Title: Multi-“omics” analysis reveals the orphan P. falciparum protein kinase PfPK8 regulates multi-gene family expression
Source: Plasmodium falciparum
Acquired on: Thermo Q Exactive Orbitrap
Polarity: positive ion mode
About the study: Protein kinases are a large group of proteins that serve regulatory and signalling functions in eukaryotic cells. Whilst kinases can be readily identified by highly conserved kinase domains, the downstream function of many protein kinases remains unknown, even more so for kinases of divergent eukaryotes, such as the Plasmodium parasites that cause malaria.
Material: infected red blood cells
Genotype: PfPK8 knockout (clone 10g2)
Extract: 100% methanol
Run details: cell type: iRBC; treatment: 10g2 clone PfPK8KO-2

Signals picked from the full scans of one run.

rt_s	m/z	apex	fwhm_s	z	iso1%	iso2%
748	201.016	1.6e5	12	-	-	-
748	351.251	1.3e5	4	-	-	-
748	437.133	1.2e5	11	-	-	-
749	669.179	1.7e5	13	1	27	-
752	284.099	9.4e5	14	1	13	-
752	370.172	1.5e5	13	-	-	-
752	212.068	1.4e5	8	-	-	-
753	340.204	2.4e5	7	-	-	-
753	458.188	1.3e5	10	-	-	-
753	318.130	3.9e5	11	-	-	-
753	147.076	2.2e5	16	-	-	-
753	179.041	1.5e5	24	-	-	-
754	251.164	3.1e5	14	-	-	-
754	250.188	2.6e5	224	-	-	-
754	158.154	1.8e5	109	-	-	-
754	606.063	1.2e5	15	-	-	-
755	712.068	5.1e5	19	-	-	-
755	553.059	3.0e5	24	-	-	-
755	716.066	3.0e5	22	-	-	-
755	874.074	2.8e5	15	-	-	-
755	1192.092	2.0e5	13	-	-	-
755	177.091	1.8e5	14	-	-	-
755	336.053	1.6e5	17	-	-	-
755	118.079	1.6e5	4	-	-	-
755	877.069	1.2e5	8	-	-	-
756	116.079	5.4e5	3	-	-	-
756	340.047	2.7e5	23	-	-	-
756	496.203	2.4e5	13	1	32	-
756	607.060	1.9e5	18	-	-	-
756	302.565	1.8e5	5	3	70	-
756	177.043	1.7e5	16	-	-	-
756	100.112	1.7e5	5	-	-	-
756	871.075	1.5e5	16	-	-	-
756	391.053	1.4e5	13	-	-	-
756	605.551	1.4e5	18	-	-	-
757	552.059	3.6e5	19	-	-	-
757	444.056	3.1e5	17	-	-	-
757	707.075	2.8e5	23	-	-	-
757	721.054	2.2e5	18	-	-	-
757	448.050	2.1e5	18	-	-	-
757	1198.082	1.7e5	11	-	-	-
757	556.054	1.4e5	14	-	-	-
757	393.050	1.1e5	20	-	-	-
758	338.050	3.9e5	26	-	-	-
758	446.053	3.4e5	24	-	-	-
758	1194.090	2.3e5	11	-	-	-
758	1190.091	1.3e5	11	-	-	-
758	285.047	1.3e5	15	-	-	-
758	821.068	1.1e5	9	-	-	-
759	709.073	1.1e6	24	1	17	-
759	501.054	2.5e5	21	-	-	-
759	497.059	2.4e5	18	-	-	-
759	875.072	2.2e5	18	-	-	-
759	314.281	1.3e5	10	-	-	-
760	499.056	2.9e5	26	-	-	-
760	1196.089	2.5e5	12	-	-	-
760	116.103	2.3e5	5	-	-	-
760	605.062	2.0e5	14	-	-	-
760	550.063	1.6e5	15	-	-	-
761	714.066	5.6e5	21	-	-	-
761	116.057	4.1e5	13	-	-	-
761	873.074	2.1e5	17	-	-	-
761	555.055	2.1e5	20	-	-	-
761	503.051	1.6e5	8	-	-	-
761	207.076	1.3e5	9	-	-	-
761	342.044	1.2e5	16	-	-	-
762	203.102	5.1e5	15	-	-	-
762	554.056	3.4e5	15	-	-	-
762	322.107	2.8e5	15	-	-	-
763	323.064	9.2e5	13	1	11	-
764	117.068	3.3e5	12	-	-	-
764	872.076	2.0e5	16	-	-	-
764	551.062	2.0e5	20	-	-	-
764	876.070	1.7e5	18	-	-	-
765	231.134	4.5e5	8	-	-	-
765	224.128	3.7e5	91	-	-	-
765	530.252	1.6e5	14	-	-	-
765	334.259	1.3e5	15	-	-	-
766	262.128	4.4e5	15	-	-	-
766	116.084	3.8e5	12	-	-	-
766	327.160	2.7e5	14	-	-	-
766	116.054	2.1e5	6	-	-	-
766	345.046	1.8e5	13	-	-	-
766	313.248	1.6e5	8	-	-	-
766	376.146	1.3e5	10	-	-	-
766	720.017	1.1e5	8	-	-	-
766	275.135	1.1e5	5	-	-	-
767	348.070	1.0e6	46	1	16	-
767	231.098	7.4e5	61	1	12	-
768	212.078	1.4e5	12	-	-	-
769	332.562	3.2e5	56	-	-	-
770	247.092	5.6e5	12	-	-	-
770	277.103	5.0e5	25	1	18	-
770	178.071	4.9e5	11	-	-	-
770	360.140	4.6e5	10	-	-	-
770	395.177	3.1e5	10	-	-	-
770	232.154	1.9e5	84	-	-	-
770	200.113	1.9e5	8	-	-	-
770	187.126	1.7e5	11	-	-	-
770	134.045	1.2e5	13	-	-	-
